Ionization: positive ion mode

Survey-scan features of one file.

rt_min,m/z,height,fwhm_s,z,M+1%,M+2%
17.54,567.576,2.9e1,8,-,-,-
17.54,579.563,2.6e1,5,-,-,-
17.54,512.533,2.5e1,6,-,-,-
17.54,102.094,2.0e1,10,-,-,-
17.55,678.681,3.7e1,5,-,-,-
17.55,588.544,3.6e1,3,-,-,-
17.55,520.498,2.8e1,7,-,-,-
17.55,573.537,2.4e1,4,-,-,-
17.55,768.718,9.1e0,4,-,-,-
17.55,554.566,3.8e1,10,-,-,-
17.55,686.656,2.8e1,4,-,-,-
17.55,577.557,2.6e1,4,-,-,-
17.55,559.500,2.3e1,4,-,-,-
17.55,725.705,8.8e0,4,-,-,-
17.56,676.666,3.7e1,8,-,-,-
17.56,112.086,2.0e1,6,-,-,-
17.57,217.106,2.5e1,5,-,-,-
17.57,172.195,2.0e1,4,-,-,-
17.58,552.558,3.8e1,6,-,-,-
17.58,201.237,3.8e1,2,-,-,-
17.58,590.560,3.7e1,2,-,-,-
17.58,607.586,3.3e1,6,-,-,-
17.58,642.596,2.2e1,5,-,-,-
17.58,661.667,1.7e1,4,-,-,-
17.58,619.457,1.7e1,5,-,-,-
17.58,677.687,1.6e1,4,-,-,-
17.58,149.934,1.2e1,4,-,-,-
17.58,359.244,1.1e1,5,-,-,-
17.60,609.607,3.3e1,9,-,-,-
17.60,629.605,2.0e1,3,-,-,-
17.60,571.484,1.3e1,5,-,-,-
17.61,566.891,2.6e1,2,-,-,-
17.61,655.597,1.9e1,6,-,-,-
17.61,540.550,3.0e1,6,-,-,-
17.61,129.991,2.5e1,9,-,-,-
17.62,574.534,3.0e1,3,-,-,-
17.62,546.516,2.4e1,13,-,-,-
17.62,721.668,2.0e1,3,-,-,-
17.62,639.558,1.9e1,5,-,-,-
17.62,530.842,1.7e1,5,-,-,-
